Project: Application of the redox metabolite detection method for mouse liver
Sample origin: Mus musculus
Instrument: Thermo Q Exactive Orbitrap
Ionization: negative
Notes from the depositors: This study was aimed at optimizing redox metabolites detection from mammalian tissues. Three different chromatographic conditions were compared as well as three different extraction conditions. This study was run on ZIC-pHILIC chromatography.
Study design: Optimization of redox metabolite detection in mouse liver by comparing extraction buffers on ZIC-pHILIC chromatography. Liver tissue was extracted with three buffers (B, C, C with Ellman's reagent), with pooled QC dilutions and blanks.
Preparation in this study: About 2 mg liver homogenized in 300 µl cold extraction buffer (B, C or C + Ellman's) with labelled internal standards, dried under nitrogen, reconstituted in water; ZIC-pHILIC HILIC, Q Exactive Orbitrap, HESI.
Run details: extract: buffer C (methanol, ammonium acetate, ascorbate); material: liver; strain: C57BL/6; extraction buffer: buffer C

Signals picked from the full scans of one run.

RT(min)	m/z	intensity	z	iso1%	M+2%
9.84	168.043	6.8e4	-	-	-
9.84	103.004	5.3e4	-	-	-
9.84	369.057	5.2e4	-	-	-
9.84	339.058	4.8e4	-	-	-
9.84	114.020	4.6e4	-	-	-
9.84	500.072	4.4e4	-	-	-
9.84	376.055	4.4e4	-	-	-
9.84	312.172	3.8e4	-	-	-
9.84	267.072	3.5e4	-	-	-
9.84	408.060	3.1e4	-	-	-
9.84	295.885	3.0e4	-	-	-
9.84	369.021	2.9e4	-	-	-
9.84	277.145	2.9e4	-	-	-
9.84	309.174	2.9e4	-	-	-
9.84	335.042	2.8e4	-	-	-
9.84	107.050	2.8e4	-	-	-
9.84	280.036	2.7e4	-	-	-
9.84	126.020	2.7e4	-	-	-
9.84	297.883	2.2e4	-	-	-
9.86	224.023	1.9e5	-	-	-
9.86	122.985	1.5e5	-	-	-
9.86	160.062	1.1e5	-	-	-
9.86	304.044	8.2e4	-	-	-
9.86	152.012	8.0e4	-	-	-
9.86	174.089	8.0e4	-	-	-
9.86	326.026	6.8e4	-	-	-
9.86	498.043	6.8e4	-	-	-
9.86	397.131	4.8e4	-	-	-
9.86	116.983	4.0e4	-	-	-
9.86	752.065	3.8e4	-	-	-
9.86	741.133	3.6e4	-	-	-
9.86	125.900	3.2e4	-	-	-
9.86	468.033	2.8e4	-	-	-
9.86	367.065	2.2e4	-	-	-
9.86	140.035	2.1e4	-	-	-
9.88	272.955	6.2e4	-	-	-
9.88	317.028	2.3e4	-	-	-
9.89	171.013	1.4e5	-	-	-
9.89	304.115	1.2e5	-	-	-
9.89	212.963	7.7e4	-	-	-
9.89	170.996	6.6e4	-	-	-
9.89	548.068	6.3e4	-	-	-
9.89	137.024	4.6e4	-	-	-
9.89	343.092	3.5e4	-	-	-
9.89	546.099	3.0e4	-	-	-
9.89	326.961	2.7e4	-	-	-
9.89	286.093	2.1e4	-	-	-
9.90	513.122	3.2e4	-	-	-
9.90	497.198	2.7e4	-	-	-
9.91	402.987	1.8e5	1	9	22
9.91	248.984	1.7e5	-	-	-
9.91	526.086	1.5e5	1	15	-
9.91	698.104	7.6e4	-	-	-
9.91	331.126	6.4e4	-	-	-
9.91	384.977	6.3e4	-	-	-
9.91	720.085	5.5e4	-	-	-
9.91	210.986	4.8e4	-	-	-
9.91	370.023	4.3e4	-	-	-
9.91	149.097	4.3e4	-	-	-
9.91	232.981	3.5e4	-	-	-
9.91	214.970	3.2e4	-	-	-
9.91	412.079	3.1e4	-	-	-
9.91	166.041	2.9e4	-	-	-
9.91	584.093	2.9e4	-	-	-
9.91	249.171	2.8e4	-	-	-
9.91	225.186	2.3e4	-	-	-
9.91	380.977	2.2e4	-	-	-
9.93	472.063	3.9e4	-	-	-
9.93	250.973	3.2e4	-	-	-
9.93	226.964	1.1e5	-	-	-
9.93	131.083	1.0e5	-	-	-
9.93	96.977	9.7e4	-	-	-
9.93	205.160	8.6e4	-	-	-
9.93	515.034	7.5e4	-	-	-
9.93	351.006	6.2e4	-	-	-
9.93	386.983	6.2e4	-	-	-
9.93	709.034	5.1e4	-	-	-
9.93	558.999	5.0e4	-	-	-
9.93	380.967	4.8e4	-	-	-
9.93	183.103	3.9e4	-	-	-
9.93	145.123	3.3e4	-	-	-
9.93	149.010	2.7e4	-	-	-
9.93	305.118	2.6e4	-	-	-
9.93	153.092	2.3e4	-	-	-
9.93	495.101	2.3e4	-	-	-
9.93	211.134	2.3e4	-	-	-
9.93	272.054	2.2e4	-	-	-
9.93	350.010	2.2e4	-	-	-
9.93	406.044	2.2e4	-	-	-
9.93	372.023	2.1e4	-	-	-
9.93	165.997	2.0e4	-	-	-
9.95	423.009	6.5e4	-	-	-
9.95	290.968	5.6e4	-	-	-
9.96	300.049	1.8e5	-	-	-
9.96	87.045	1.5e5	-	-	-
9.96	365.038	1.2e5	-	-	-
9.96	366.966	7.7e4	-	-	-
9.96	152.996	6.8e4	-	-	-
9.96	538.979	5.0e4	-	-	-
9.96	274.980	5.0e4	-	-	-
